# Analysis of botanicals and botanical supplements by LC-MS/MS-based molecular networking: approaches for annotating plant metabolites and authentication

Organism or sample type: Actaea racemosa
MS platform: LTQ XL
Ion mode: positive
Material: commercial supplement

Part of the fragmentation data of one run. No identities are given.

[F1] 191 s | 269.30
Peak m/z | Rel. Int.
:--- | :---
94.93 | 93
97.04 | 140
108.07 | 165
110.96 | 104
125.11 | 64
148.93 | 181
179.05 | 103
199.32 | 66
206.06 | 78
209.97 | 76
223.28 | 100
224.13 | 519
225.09 | 72
227.11 | 66
232.94 | 185
234.02 | 174
237.11 | 63
239.98 | 103
251.10 | 999
252.12 | 395
253.13 | 92
261.67 | 79

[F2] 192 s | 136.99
Peak m/z | Rel. Int.
:--- | :---
66.95 | 51
80.95 | 220
90.93 | 228
93.97 | 203
94.97 | 220
108.07 | 58
108.98 | 607
118.95 | 999
120.00 | 82
137.09 | 129

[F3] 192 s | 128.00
Peak m/z | Rel. Int.
:--- | :---
85.93 | 526
95.00 | 32
97.80 | 999
99.89 | 168
108.86 | 104
109.89 | 285
110.97 | 57
113.82 | 95
127.99 | 66

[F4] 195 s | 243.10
Peak m/z | Rel. Int.
:--- | :---
80.90 | 33
115.98 | 250
128.04 | 754
151.95 | 192
152.84 | 34
156.21 | 57
158.25 | 56
179.56 | 55
180.17 | 839
182.06 | 47
187.15 | 70
196.18 | 41
197.15 | 96
198.04 | 113
198.85 | 37
201.20 | 37
206.04 | 66
210.70 | 42
212.90 | 47
224.07 | 388
225.10 | 999
226.17 | 409

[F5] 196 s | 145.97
Peak m/z | Rel. Int.
:--- | :---
59.82 | 126
85.89 | 278
86.97 | 981
103.87 | 684
127.98 | 999
128.95 | 392
146.07 | 207

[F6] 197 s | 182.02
Peak m/z | Rel. Int.
:--- | :---
86.87 | 170
95.89 | 999
136.05 | 102
139.97 | 50
149.89 | 57
151.82 | 31
163.06 | 55
163.97 | 219

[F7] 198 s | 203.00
Peak m/z | Rel. Int.
:--- | :---
114.84 | 40
143.00 | 114
143.96 | 191
156.99 | 54
158.02 | 335
160.99 | 91
175.01 | 999
184.12 | 32
185.13 | 160
186.10 | 310

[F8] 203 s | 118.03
Peak m/z | Rel. Int.
:--- | :---
58.00 | 51
58.96 | 63
69.96 | 19
71.90 | 30
87.90 | 121
89.94 | 72
99.82 | 505
102.70 | 131
114.72 | 28
116.00 | 42
117.90 | 999

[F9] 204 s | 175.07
Peak m/z | Rel. Int.
:--- | :---
59.87 | 431
69.88 | 89
111.90 | 75
113.99 | 51
114.91 | 123
116.00 | 470
116.85 | 34
118.91 | 59
128.91 | 93
129.95 | 303
133.01 | 71
139.98 | 47
147.05 | 54
156.98 | 999
157.98 | 866
175.11 | 39

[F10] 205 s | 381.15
Peak m/z | Rel. Int.
:--- | :---
178.27 | 90
200.89 | 999
218.84 | 967
242.81 | 88
248.15 | 95
260.44 | 94
266.42 | 83
269.05 | 106
279.37 | 194
284.13 | 69
291.09 | 129
320.28 | 123
320.99 | 342
333.04 | 73
336.79 | 91
337.55 | 158
344.38 | 74
362.22 | 640
363.08 | 877
364.23 | 189
371.51 | 74
372.46 | 121

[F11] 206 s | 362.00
Peak m/z | Rel. Int.
:--- | :---
190.91 | 92
199.97 | 115
272.06 | 295
281.08 | 999
343.16 | 151
344.20 | 79

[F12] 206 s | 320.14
Peak m/z | Rel. Int.
:--- | :---
159.03 | 174
161.93 | 82
256.09 | 49
274.15 | 274
301.27 | 37
302.14 | 999

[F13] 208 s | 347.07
Peak m/z | Rel. Int.
:--- | :---
185.03 | 999
203.17 | 52
257.20 | 43
302.11 | 40
310.12 | 47
319.22 | 51
328.25 | 217
329.13 | 187
347.19 | 93

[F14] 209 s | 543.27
Peak m/z | Rel. Int.
:--- | :---
289.34 | 55
289.99 | 224
290.82 | 174
363.07 | 198
371.17 | 637
372.19 | 198
381.11 | 999

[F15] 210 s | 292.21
Peak m/z | Rel. Int.
:--- | :---
94.99 | 70
95.91 | 36
130.10 | 38
148.01 | 66
156.01 | 67
157.97 | 31
159.04 | 49
175.11 | 464
176.00 | 919
201.46 | 36
213.96 | 50
226.01 | 268
232.04 | 272
233.15 | 37
237.90 | 42
246.17 | 84
256.13 | 117
257.10 | 90
274.11 | 999
283.08 | 67

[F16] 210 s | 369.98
Peak m/z | Rel. Int.
:--- | :---
144.95 | 92
163.00 | 40
270.97 | 44
280.04 | 195
288.94 | 999
310.15 | 39
325.15 | 32
351.08 | 90
352.19 | 105
353.22 | 37
354.90 | 43
361.24 | 52

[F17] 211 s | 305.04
Peak m/z | Rel. Int.
:--- | :---
191.11 | 38
209.07 | 47
227.05 | 387
233.06 | 92
239.12 | 40
251.19 | 167
257.10 | 42
269.10 | 386
287.13 | 999

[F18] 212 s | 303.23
Peak m/z | Rel. Int.
:--- | :---
158.01 | 236
159.05 | 100
195.97 | 418
197.03 | 239
198.08 | 137
210.04 | 123
211.21 | 103
220.17 | 173
221.19 | 139
236.10 | 145
237.07 | 168
238.07 | 289
239.15 | 349
248.07 | 139
249.08 | 190
255.14 | 113
256.13 | 999
257.13 | 994
266.16 | 420
267.12 | 518
284.17 | 624
285.14 | 769

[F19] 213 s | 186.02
Peak m/z | Rel. Int.
:--- | :---
69.96 | 117
126.96 | 181
136.95 | 45
144.01 | 999
154.05 | 242
169.03 | 322
186.07 | 52

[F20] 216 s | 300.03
Peak m/z | Rel. Int.
:--- | :---
163.99 | 40
210.03 | 380
234.16 | 46
236.06 | 173
252.00 | 103
254.15 | 84
263.24 | 32
264.07 | 157
268.16 | 42
272.12 | 207
281.37 | 125
282.11 | 999

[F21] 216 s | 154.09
Peak m/z | Rel. Int.
:--- | :---
69.99 | 289
83.78 | 55
93.94 | 276
111.89 | 999
124.93 | 34
126.02 | 54
135.93 | 169
136.99 | 123
154.01 | 397

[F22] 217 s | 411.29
Peak m/z | Rel. Int.
:--- | :---
147.05 | 85
175.05 | 369
192.98 | 999
194.01 | 100
288.14 | 146
306.10 | 185
315.13 | 112
316.10 | 406
323.37 | 103
324.17 | 223
333.41 | 146
334.13 | 234
348.22 | 111
351.16 | 111
352.15 | 489
367.25 | 230
369.20 | 381
376.24 | 431
377.16 | 83
392.23 | 351
393.19 | 422
394.21 | 346

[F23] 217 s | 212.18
Peak m/z | Rel. Int.
:--- | :---
137.99 | 34
142.08 | 38
165.99 | 999
181.30 | 83
182.09 | 31
184.00 | 756
192.98 | 58
194.09 | 149
202.85 | 55
212.08 | 50

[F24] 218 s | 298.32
Peak m/z | Rel. Int.
:--- | :---
154.06 | 38
194.07 | 36
206.10 | 142
220.01 | 40
234.09 | 30
238.16 | 44
250.16 | 105
252.12 | 32
262.16 | 632
266.16 | 31
280.14 | 999

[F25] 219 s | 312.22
Peak m/z | Rel. Int.
:--- | :---
163.02 | 95
208.07 | 82
221.13 | 83
222.20 | 352
238.13 | 69
250.23 | 90
251.14 | 102
252.14 | 265
253.22 | 154
262.21 | 89
265.55 | 98
266.26 | 144
268.14 | 91
276.20 | 140
280.10 | 999
281.32 | 86
282.18 | 98
293.35 | 291
294.14 | 751
295.22 | 238
302.54 | 93
312.25 | 94

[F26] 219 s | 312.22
Peak m/z | Rel. Int.
:--- | :---
163.11 | 79
222.10 | 412
234.07 | 80
238.16 | 159
251.18 | 95
252.11 | 244
253.18 | 106
260.18 | 69
262.07 | 100
266.12 | 233
267.07 | 80
275.19 | 65
276.21 | 115
278.26 | 65
280.10 | 999
281.31 | 79
284.07 | 76
293.19 | 191
294.15 | 849
295.23 | 291
302.81 | 134
312.20 | 86

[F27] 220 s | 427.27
Peak m/z | Rel. Int.
:--- | :---
175.09 | 529
231.11 | 119
232.07 | 44
233.14 | 91
256.12 | 52
290.18 | 85
302.29 | 55
305.17 | 174
337.21 | 53
346.21 | 69
349.15 | 64
365.19 | 45
367.15 | 62
368.18 | 57
381.31 | 79
382.49 | 51
383.29 | 275
391.25 | 59
392.18 | 66
408.31 | 228
409.27 | 999
410.17 | 62

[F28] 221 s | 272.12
Peak m/z | Rel. Int.
:--- | :---
169.09 | 33
181.11 | 37
186.05 | 33
208.11 | 402
212.05 | 69
217.13 | 32
226.20 | 78
235.05 | 77
236.12 | 69
240.05 | 999
253.10 | 242
254.09 | 521
255.11 | 41

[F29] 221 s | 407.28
Peak m/z | Rel. Int.
:--- | :---
185.02 | 74
202.99 | 122
227.03 | 664
228.07 | 32
245.05 | 999
246.10 | 44
317.13 | 31
388.22 | 90
389.23 | 126
390.31 | 62

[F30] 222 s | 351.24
Peak m/z | Rel. Int.
:--- | :---
157.31 | 80
158.05 | 326
175.03 | 363
177.02 | 679
260.29 | 38
260.98 | 34
273.14 | 37
290.20 | 298
291.14 | 461
292.17 | 130
305.22 | 47
307.24 | 84
308.47 | 45
315.18 | 62
316.19 | 68
319.25 | 59
320.41 | 30
321.28 | 67
323.23 | 36
333.12 | 999
334.25 | 618
341.98 | 49

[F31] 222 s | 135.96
Peak m/z | Rel. Int.
:--- | :---
67.74 | 53
78.96 | 42
90.93 | 90
92.96 | 96
93.99 | 999
94.95 | 36
103.09 | 77
103.85 | 155
106.99 | 246
107.99 | 74
117.06 | 104
117.97 | 46
119.02 | 749
135.88 | 228

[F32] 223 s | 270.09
Peak m/z | Rel. Int.
:--- | :---
111.04 | 33
135.94 | 121
137.06 | 156
180.03 | 352
184.98 | 40
206.12 | 115
207.28 | 33
209.12 | 84
210.09 | 551
211.06 | 51
223.16 | 38
224.00 | 175
226.19 | 39
227.00 | 47
233.07 | 53
234.06 | 199
238.12 | 362
240.07 | 41
242.24 | 54
251.10 | 262
252.06 | 999
253.08 | 66

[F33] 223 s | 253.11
Peak m/z | Rel. Int.
:--- | :---
111.97 | 49
121.99 | 41
146.91 | 65
164.20 | 115
165.09 | 432
165.90 | 51
181.18 | 421
191.19 | 82
192.08 | 94
193.10 | 125
194.03 | 55
207.09 | 53
208.14 | 129
209.07 | 60
211.24 | 48
217.14 | 96
218.17 | 43
221.20 | 51
223.20 | 57
225.17 | 636
235.02 | 382
236.16 | 999

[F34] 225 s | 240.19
Peak m/z | Rel. Int.
:--- | :---
179.15 | 33
180.14 | 45
194.08 | 38
208.09 | 999
210.05 | 727
221.17 | 118
222.14 | 243

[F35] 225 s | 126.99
Peak m/z | Rel. Int.
:--- | :---
68.83 | 372
69.89 | 177
70.84 | 52
80.99 | 109
82.82 | 97
84.08 | 75
84.94 | 56
94.87 | 140
96.91 | 144
98.97 | 527
108.84 | 999
111.00 | 43
126.91 | 113

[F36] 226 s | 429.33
Peak m/z | Rel. Int.
:--- | :---
156.98 | 61
175.09 | 999
185.06 | 43
267.09 | 51
297.18 | 54
301.28 | 91
302.22 | 134
303.21 | 169
341.15 | 405
358.68 | 46
369.37 | 56
370.22 | 49
381.17 | 78
385.25 | 75
393.14 | 57
394.17 | 65
397.18 | 92
410.27 | 92
411.40 | 252
412.24 | 267
420.79 | 102
429.43 | 55

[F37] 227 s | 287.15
Peak m/z | Rel. Int.
:--- | :---
96.96 | 50
161.14 | 55
175.07 | 357
187.06 | 31
191.13 | 110
197.10 | 114
199.26 | 43
209.13 | 189
214.99 | 44
220.99 | 119
227.14 | 187
228.19 | 63
233.09 | 150
239.09 | 86
241.30 | 43
251.04 | 275
252.14 | 32
254.93 | 82
258.22 | 43
269.12 | 999
270.40 | 163
277.90 | 35

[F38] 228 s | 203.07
Peak m/z | Rel. Int.
:--- | :---
95.14 | 38
132.75 | 51
142.84 | 156
145.37 | 41
147.01 | 57
156.98 | 106
158.99 | 62
160.41 | 231
161.10 | 453
162.94 | 40
166.83 | 40
170.95 | 105
172.90 | 99
174.03 | 177
175.11 | 379
179.10 | 34
180.64 | 100
183.95 | 67
185.10 | 999
188.14 | 44
194.26 | 74
203.15 | 146

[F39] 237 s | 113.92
Peak m/z | Rel. Int.
:--- | :---
58.06 | 97
66.83 | 110
67.94 | 251
71.05 | 77
71.92 | 297
72.92 | 648
73.75 | 52
81.83 | 310
84.88 | 410
86.02 | 999
90.86 | 84
95.14 | 723
95.92 | 872
96.86 | 298
106.47 | 231
113.98 | 749

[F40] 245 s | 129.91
Peak m/z | Rel. Int.
:--- | :---
69.92 | 63
73.95 | 33
83.25 | 63
83.88 | 999
99.79 | 149
100.81 | 31
101.90 | 65
108.87 | 35
110.92 | 91
111.92 | 187
113.87 | 54

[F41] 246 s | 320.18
Peak m/z | Rel. Int.
:--- | :---
115.04 | 74
117.03 | 48
134.01 | 34
158.05 | 155
159.03 | 241
162.01 | 45
180.18 | 93
245.96 | 31
256.11 | 75
257.11 | 44
259.30 | 37
266.13 | 94
274.16 | 107
283.98 | 63
301.43 | 60
302.26 | 999
303.25 | 58

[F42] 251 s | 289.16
Peak m/z | Rel. Int.
:--- | :---
175.10 | 56
181.08 | 40
193.18 | 39
210.97 | 57
217.08 | 145
227.03 | 35
235.10 | 214
253.02 | 243
271.19 | 999

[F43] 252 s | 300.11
Peak m/z | Rel. Int.
:--- | :---
210.03 | 283
217.97 | 36
234.09 | 32
236.12 | 117
252.18 | 90
254.17 | 58
264.19 | 119
272.17 | 80
281.19 | 73
282.21 | 999

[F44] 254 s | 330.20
Peak m/z | Rel. Int.
:--- | :---
143.98 | 33
154.00 | 43
236.16 | 48
262.12 | 31
280.24 | 59
298.15 | 999
299.18 | 53
312.20 | 161
313.22 | 115

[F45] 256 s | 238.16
Peak m/z | Rel. Int.
:--- | :---
80.87 | 37
96.93 | 117
108.90 | 327
130.02 | 112
142.00 | 117
154.00 | 34
164.05 | 257
170.05 | 58
180.64 | 30
191.17 | 47
192.02 | 999
208.10 | 36
210.04 | 255
219.24 | 75
220.10 | 179

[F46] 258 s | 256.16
Peak m/z | Rel. Int.
:--- | :---
96.95 | 233
127.00 | 227
130.02 | 246
141.95 | 102
180.05 | 33
195.93 | 256
207.89 | 51
210.08 | 268
212.07 | 35
224.11 | 39
226.00 | 999
228.11 | 86
238.12 | 289

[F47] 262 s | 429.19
Peak m/z | Rel. Int.
:--- | :---
158.00 | 56
175.12 | 999
176.17 | 72
185.14 | 53
306.35 | 41
340.99 | 316
353.21 | 36
358.76 | 34
383.15 | 64
410.50 | 66
411.45 | 123

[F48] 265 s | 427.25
Peak m/z | Rel. Int.
:--- | :---
175.16 | 999
185.06 | 242
196.16 | 51
203.12 | 57
231.10 | 191
232.17 | 50
233.13 | 137
305.15 | 272
315.11 | 100
346.23 | 107
349.27 | 78
350.16 | 39
351.25 | 38
352.39 | 38
368.23 | 41
381.19 | 107
383.25 | 315
391.34 | 36
392.18 | 118
399.03 | 40
409.23 | 306
410.15 | 89

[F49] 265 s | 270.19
Peak m/z | Rel. Int.
:--- | :---
82.82 | 32
97.03 | 53
110.95 | 42
150.09 | 63
180.10 | 999
185.04 | 166
210.16 | 244
224.96 | 42
234.06 | 442
238.00 | 77
242.00 | 40
251.23 | 82
252.16 | 543
253.19 | 57

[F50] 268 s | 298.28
Peak m/z | Rel. Int.
:--- | :---
154.09 | 37
194.00 | 48
206.14 | 234
208.22 | 70
220.08 | 85
234.19 | 38
236.16 | 40
238.25 | 50
250.24 | 107
252.05 | 57
262.21 | 778
280.10 | 999
281.11 | 35
282.02 | 35

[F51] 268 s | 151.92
Peak m/z | Rel. Int.
:--- | :---
58.88 | 40
70.02 | 83
72.79 | 146
79.05 | 77
80.83 | 61
90.90 | 210
93.14 | 99
94.95 | 437
105.04 | 69
107.05 | 439
107.93 | 179
109.04 | 512
110.16 | 63
115.88 | 83
119.08 | 79
123.04 | 699
124.04 | 660
133.21 | 999
135.23 | 79
137.39 | 215
142.48 | 85
152.01 | 160

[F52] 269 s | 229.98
Peak m/z | Rel. Int.
:--- | :---
183.88 | 135
184.91 | 38
185.94 | 71
194.16 | 42
197.99 | 115
201.01 | 57
202.00 | 999
211.98 | 83

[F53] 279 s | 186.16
Peak m/z | Rel. Int.
:--- | :---
56.50 | 32
69.96 | 105
127.03 | 148
136.93 | 48
143.95 | 999
154.03 | 285
157.92 | 40
167.93 | 174
169.07 | 281
186.04 | 36

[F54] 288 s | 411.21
Peak m/z | Rel. Int.
:--- | :---
147.07 | 144
174.97 | 266
193.06 | 999
194.07 | 108
288.05 | 123
305.87 | 164
316.14 | 449
323.26 | 85
324.13 | 126
333.44 | 120
334.21 | 246
348.18 | 90
351.11 | 73
352.19 | 478
353.19 | 84
369.24 | 352
370.10 | 131
375.28 | 70
376.25 | 358
392.32 | 111
393.20 | 124
394.14 | 204

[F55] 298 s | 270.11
Peak m/z | Rel. Int.
:--- | :---
82.90 | 47
96.92 | 81
111.01 | 78
124.94 | 38
179.96 | 904
184.98 | 187
192.04 | 93
203.81 | 44
206.14 | 152
208.27 | 36
210.13 | 473
222.05 | 35
224.10 | 271
226.49 | 37
227.21 | 67
233.26 | 54
234.15 | 459
238.18 | 91
241.39 | 54
251.24 | 218
252.13 | 999
255.29 | 41

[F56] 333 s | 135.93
Peak m/z | Rel. Int.
:--- | :---
78.93 | 167
92.93 | 196
93.96 | 89
103.82 | 999
105.93 | 49
106.97 | 562
107.92 | 148
109.19 | 39
117.29 | 234
117.97 | 438
118.85 | 64
136.14 | 450

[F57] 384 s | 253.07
Peak m/z | Rel. Int.
:--- | :---
147.05 | 40
149.25 | 39
163.98 | 98
164.97 | 419
181.10 | 238
182.97 | 38
190.01 | 46
191.08 | 77
192.12 | 92
193.12 | 159
197.19 | 47
208.22 | 65
211.07 | 32
220.99 | 58
225.12 | 431
234.17 | 65
235.14 | 232
236.20 | 999

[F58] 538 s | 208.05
Peak m/z | Rel. Int.
:--- | :---
93.97 | 167
166.10 | 308
175.93 | 30
179.44 | 80
180.14 | 999
189.07 | 75
192.11 | 156
208.11 | 55

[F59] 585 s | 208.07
Peak m/z | Rel. Int.
:--- | :---
93.92 | 156
164.35 | 33
166.13 | 246
179.02 | 41
180.03 | 999
189.18 | 41
191.99 | 161
193.21 | 126
208.09 | 104

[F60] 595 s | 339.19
Peak m/z | Rel. Int.
:--- | :---
176.95 | 76
184.95 | 707
189.38 | 63
196.89 | 99
201.04 | 70
203.09 | 79
210.92 | 118
211.86 | 277
249.20 | 158
264.41 | 86
267.27 | 90
273.11 | 64
277.24 | 60
292.98 | 101
295.31 | 152
303.12 | 101
307.03 | 111
309.23 | 196
320.46 | 105
321.09 | 999
322.11 | 57
324.11 | 72

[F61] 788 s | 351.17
Peak m/z | Rel. Int.
:--- | :---
145.00 | 84
156.95 | 64
158.09 | 362
169.24 | 33
175.06 | 607
177.04 | 999
201.11 | 102
202.98 | 41
272.39 | 54
288.63 | 30
290.24 | 919
291.33 | 456
292.28 | 94
295.02 | 32
307.27 | 64
308.30 | 65
315.19 | 54
320.31 | 36
323.34 | 38
333.14 | 717
334.15 | 635

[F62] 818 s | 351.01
Peak m/z | Rel. Int.
:--- | :---
112.09 | 143
158.04 | 432
175.10 | 365
177.00 | 999
201.01 | 147
214.98 | 112
223.99 | 98
230.27 | 107
235.89 | 241
260.31 | 136
276.30 | 161
290.16 | 163
291.19 | 441
292.29 | 162
305.16 | 92
307.04 | 314
319.16 | 181
322.19 | 179
323.14 | 128
332.16 | 222
333.12 | 709
334.24 | 415

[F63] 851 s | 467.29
Peak m/z | Rel. Int.
:--- | :---
287.11 | 475
288.31 | 64
305.18 | 141
347.18 | 254
423.39 | 44
449.29 | 999
450.36 | 293
